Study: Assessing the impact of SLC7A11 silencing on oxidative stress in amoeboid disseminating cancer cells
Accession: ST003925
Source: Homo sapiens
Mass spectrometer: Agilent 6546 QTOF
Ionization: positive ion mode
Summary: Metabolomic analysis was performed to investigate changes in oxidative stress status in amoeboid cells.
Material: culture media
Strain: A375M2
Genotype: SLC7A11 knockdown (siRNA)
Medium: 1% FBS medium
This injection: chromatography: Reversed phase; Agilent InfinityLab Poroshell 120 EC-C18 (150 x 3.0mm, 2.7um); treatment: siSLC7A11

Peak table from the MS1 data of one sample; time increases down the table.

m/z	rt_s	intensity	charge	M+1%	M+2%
205.067	196	1.6e4	1	12	-
140.067	198	2.0e4	-	-	-
169.057	198	6.5e3	1	18	-
510.195	199	1.7e4	1	24	9
707.260	200	1.5e4	1	47	16
729.240	200	6.0e3	1	34	-
137.070	202	1.9e4	1	9	-
126.036	203	1.6e4	-	-	-
103.038	203	1.1e4	-	-	-
100.021	203	7.7e3	-	-	-
265.110	204	2.0e4	1	14	-
112.021	204	1.3e4	-	-	-
306.060	204	1.3e4	-	-	-
203.014	204	1.1e4	-	-	-
224.084	204	6.6e3	-	-	-
328.042	205	1.3e4	1	17	-
102.091	205	1.3e4	-	-	-
570.220	207	2.5e4	1	22	9
129.065	207	8.8e3	-	-	-
825.242	207	7.5e3	1	43	62
164.028	207	6.7e3	-	-	-
254.822	207	5.9e3	-	-	-
136.047	208	3.0e4	1	6	-
176.091	208	2.0e4	-	-	-
789.267	208	2.0e4	1	27	10
263.145	208	1.9e4	-	-	-
256.819	208	7.4e3	-	-	-
160.096	208	6.1e3	-	-	-
154.058	209	3.1e4	-	-	-
160.034	209	2.2e4	-	-	-
176.040	209	7.2e3	-	-	-
342.063	210	3.4e4	1	14	-
191.039	210	2.6e4	1	8	-
138.052	210	1.4e4	-	-	-
175.118	210	9.3e3	-	-	-
400.021	210	8.2e3	-	-	-
244.077	210	7.1e3	-	-	-
298.099	211	4.2e4	1	12	-
320.081	211	2.0e4	1	16	-
575.981	211	1.1e4	-	-	-
169.058	211	6.9e3	-	-	-
352.061	212	3.0e4	-	-	-
147.076	212	1.1e4	-	-	-
276.118	212	9.3e3	-	-	-
543.128	212	8.6e3	-	-	-
357.248	212	7.4e3	-	-	-
335.093	212	7.1e3	-	-	-
122.026	212	6.6e3	-	-	-
512.104	213	3.4e4	-	-	-
141.065	213	3.4e4	-	-	-
144.101	213	3.0e4	-	-	-
101.016	213	1.0e4	-	-	-
264.053	213	8.2e3	-	-	-
233.152	213	8.0e3	-	-	-
367.064	213	7.4e3	-	-	-
508.161	213	6.7e3	-	-	-
412.086	214	4.0e4	1	16	12
472.111	214	2.5e4	-	-	-
165.025	214	2.4e4	-	-	-
229.117	214	2.2e4	-	-	-
112.050	214	2.1e4	-	-	-
206.051	214	2.0e4	-	-	-
291.067	214	1.6e4	-	-	-
224.061	214	1.5e4	-	-	-
281.123	214	1.5e4	-	-	-
133.053	214	1.3e4	-	-	-
246.046	214	1.3e4	-	-	-
156.076	214	1.2e4	-	-	-
568.179	214	1.1e4	-	-	-
118.031	214	1.1e4	-	-	-
150.077	214	8.1e3	-	-	-
310.086	214	8.0e3	-	-	-
140.016	214	7.6e3	-	-	-
160.132	214	7.1e3	-	-	-
308.082	214	7.1e3	-	-	-
440.139	214	6.8e3	-	-	-
185.037	214	6.6e3	-	-	-
148.063	214	6.3e3	-	-	-
489.119	214	6.1e3	-	-	-
181.060	214	5.8e3	-	-	-
153.065	214	5.8e3	-	-	-
112.075	214	5.6e3	-	-	-
311.093	215	3.5e4	-	-	-
231.042	215	2.9e4	1	12	-
238.023	215	2.2e4	-	-	-
134.048	215	1.9e4	-	-	-
199.106	215	1.7e4	-	-	-
679.188	215	1.6e4	1	31	13
603.151	215	1.6e4	-	-	-
294.067	215	9.5e3	-	-	-
118.016	215	7.0e3	-	-	-
292.051	215	5.9e3	-	-	-
204.122	216	1.9e4	-	-	-
102.054	216	1.7e4	-	-	-
142.031	216	1.4e4	-	-	-
318.077	216	7.6e3	-	-	-
473.094	216	7.2e3	-	-	-
1546.893	217	1.3e4	1	58	29
1546.397	217	1.2e4	2	98	-
248.061	217	1.1e4	-	-	-
427.090	217	9.4e3	-	-	-
600.152	217	7.3e3	-	-	-
541.128	218	2.1e4	1	26	-
1237.819	218	2.0e4	2	239	-
559.139	218	1.1e4	1	22	-
309.078	218	9.9e3	-	-	-
1240.321	218	9.5e3	1	45	-
1236.318	218	9.2e3	-	-	-
233.058	218	8.0e3	-	-	-
235.117	218	7.3e3	-	-	-
1259.300	219	4.1e4	1	54	36
195.112	219	3.0e4	1	11	-
781.215	219	1.6e4	1	29	19
1248.309	219	1.5e4	1	66	-
616.160	219	1.1e4	-	-	-
155.080	219	1.1e4	-	-	-
1248.812	219	1.0e4	2	94	-
199.070	219	1.0e4	-	-	-
1259.797	219	9.2e3	2	241	-
156.065	219	5.7e3	-	-	-
255.132	220	3.1e4	1	15	-
640.144	220	2.9e4	-	-	-
229.153	220	2.8e4	1	11	-
226.154	220	2.8e4	1	15	-
204.133	220	2.0e4	-	-	-
1281.281	220	1.9e4	1	56	29
181.096	220	1.8e4	1	11	-
1275.266	220	1.1e4	1	44	-
1270.286	220	7.8e3	-	-	-
126.054	220	7.8e3	-	-	-
158.117	220	7.5e3	-	-	-
202.179	220	6.5e3	-	-	-
142.086	220	6.3e3	-	-	-
329.059	220	5.8e3	-	-	-
890.313	220	5.8e3	-	-	-
1258.296	220	5.8e3	-	-	-
1297.247	220	5.7e3	-	-	-
314.206	221	2.3e4	1	22	-
1303.270	221	8.5e3	-	-	-
623.135	221	7.8e3	-	-	-
803.197	221	7.0e3	-	-	-
662.124	221	6.9e3	-	-	-
192.031	222	2.6e4	-	-	-
679.093	222	2.3e4	1	22	16
701.075	222	1.6e4	1	30	-
267.144	222	1.3e4	-	-	-
105.000	222	1.3e4	-	-	-
239.105	222	7.3e3	-	-	-
214.013	223	3.8e4	1	10	-
707.090	223	1.8e4	1	32	-
262.127	223	1.4e4	-	-	-
898.113	223	8.9e3	1	31	24
128.015	223	6.9e3	-	-	-
920.090	223	6.2e3	1	42	-
723.055	223	6.0e3	-	-	-
124.075	224	3.8e4	1	12	-
192.005	224	1.4e4	-	-	-
106.064	224	1.4e4	-	-	-
135.063	224	7.6e3	-	-	-
442.984	224	7.1e3	-	-	-
134.067	224	6.8e3	-	-	-
235.995	226	3.3e4	1	10	-
158.018	226	1.8e4	-	-	-
492.965	226	9.8e3	-	-	-
470.982	226	8.7e3	-	-	-
118.085	227	3.0e4	1	6	-
369.038	227	1.0e4	-	-	-
347.056	227	7.2e3	-	-	-
291.061	227	5.8e3	-	-	-
169.057	228	9.6e3	-	-	-
132.986	228	7.6e3	-	-	-
397.037	228	7.6e3	-	-	-
391.020	228	7.1e3	-	-	-
315.935	228	6.9e3	-	-	-
216.053	229	9.1e3	-	-	-
205.067	229	8.7e3	-	-	-
156.032	230	3.3e4	1	8	-
383.114	230	3.1e4	1	15	-
257.133	230	2.1e4	-	-	-
418.175	230	1.5e4	1	31	18
390.189	230	1.2e4	1	30	-
191.039	230	1.1e4	-	-	-
175.118	230	1.1e4	-	-	-
261.087	230	9.6e3	-	-	-
729.071	230	6.8e3	1	35	-
176.038	231	2.8e4	-	-	-
434.153	231	2.5e4	1	23	-
219.025	231	2.5e4	1	10	9
270.024	231	2.1e4	1	10	-
279.115	231	1.7e4	1	26	23
387.103	231	1.2e4	1	18	-
412.171	231	1.2e4	1	23	-
353.051	231	1.1e4	1	13	40
409.085	231	9.8e3	1	27	-
212.973	231	8.8e3	-	-	-
359.068	231	7.7e3	-	-	-
142.017	231	7.2e3	-	-	-
492.111	231	6.5e3	-	-	-
320.130	231	6.5e3	-	-	-
258.135	231	6.5e3	-	-	-
